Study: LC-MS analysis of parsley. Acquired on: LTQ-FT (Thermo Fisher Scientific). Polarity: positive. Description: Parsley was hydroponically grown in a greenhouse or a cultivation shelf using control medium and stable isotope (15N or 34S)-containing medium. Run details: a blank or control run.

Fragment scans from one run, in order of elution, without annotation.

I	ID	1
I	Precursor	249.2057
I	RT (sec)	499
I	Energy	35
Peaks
230.9897/17%
225.9171/3%
220.9718/5%
208.9016/9%
208.0249/12%
204.9725/5%
203.0128/9%
192.9781/4%
174.9712/11%
173.1467/100%
160.8196/3%
158.8580/3%
133.0941/3%
117.0249/8%
114.9291/31%
//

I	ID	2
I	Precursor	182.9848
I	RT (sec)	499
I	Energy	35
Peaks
141.8826/100%
//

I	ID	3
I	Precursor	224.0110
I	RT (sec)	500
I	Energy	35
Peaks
221.2778/3%
210.1068/3%
208.9417/7%
208.1386/39%
207.0867/52%
206.0424/11%
205.1175/8%
204.2581/3%
203.2322/4%
196.0966/6%
194.9920/3%
187.1703/5%
182.9139/100%
181.1812/6%
166.9201/5%
165.0199/2%
154.1303/7%
153.1233/10%
152.0896/9%
148.9139/3%
115.9916/3%
95.0587/3%
//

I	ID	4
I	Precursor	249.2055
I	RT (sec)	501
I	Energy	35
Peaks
231.0050/12%
220.7759/7%
208.9482/2%
207.9985/7%
206.9801/4%
205.0593/2%
202.9778/7%
193.0231/8%
191.1312/3%
175.1216/8%
172.9740/100%
161.0961/2%
116.8814/8%
114.9754/26%
//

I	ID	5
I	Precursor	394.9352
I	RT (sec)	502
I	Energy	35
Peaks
389.7222/69%
380.1073/75%
376.7369/66%
371.0988/25%
366.7126/24%
365.4180/42%
359.2300/76%
356.9649/18%
353.9238/100%
348.8569/73%
339.0195/65%
338.0205/22%
332.3073/17%
323.7325/22%
316.3462/18%
293.3415/23%
283.1650/64%
276.0010/42%
262.9996/17%
213.1055/80%
187.1610/27%
155.1425/29%
//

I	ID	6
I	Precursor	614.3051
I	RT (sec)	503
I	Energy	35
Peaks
609.7466/35%
596.9971/53%
595.8919/100%
591.9997/81%
590.5975/7%
579.2862/19%
578.5639/13%
573.0394/27%
570.9815/20%
568.8646/31%
526.2592/39%
502.4351/7%
465.3472/7%
463.1187/10%
265.2866/9%
//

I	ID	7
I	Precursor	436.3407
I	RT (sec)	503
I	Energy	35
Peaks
419.1234/3%
417.8415/5%
415.9705/3%
413.0765/2%
408.8170/2%
395.2602/2%
393.9623/3%
390.9634/100%
278.9320/4%
227.2316/3%
149.0176/5%
//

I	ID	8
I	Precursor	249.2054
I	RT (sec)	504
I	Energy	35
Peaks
231.0117/14%
220.9688/9%
208.9744/9%
208.1070/4%
205.0395/2%
203.1263/16%
193.1713/4%
191.2416/2%
176.1931/2%
174.8330/11%
173.0716/100%
146.9718/2%
116.9397/8%
115.0386/26%
//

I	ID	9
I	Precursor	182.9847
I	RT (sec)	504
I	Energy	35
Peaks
141.8592/100%
//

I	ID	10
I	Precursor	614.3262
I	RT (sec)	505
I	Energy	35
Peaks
596.8695/100%
586.5797/12%
576.0546/34%
572.5469/31%
570.6600/6%
567.9621/14%
561.0450/12%
552.7194/21%
527.1050/17%
464.3076/5%
327.2625/15%
//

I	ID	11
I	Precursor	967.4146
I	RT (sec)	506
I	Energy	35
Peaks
949.6426/100%
948.8691/32%
932.8879/19%
833.9846/14%
715.8859/45%
449.2144/65%
//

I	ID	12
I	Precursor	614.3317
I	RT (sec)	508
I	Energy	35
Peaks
606.2133/57%
597.3757/79%
596.1505/70%
595.3372/24%
593.3314/17%
575.9256/55%
569.6144/60%
567.9443/100%
551.3984/12%
535.0616/28%
532.8770/54%
504.8390/7%
499.8217/34%
498.1994/17%
482.4368/22%
457.2115/17%
355.9825/11%
//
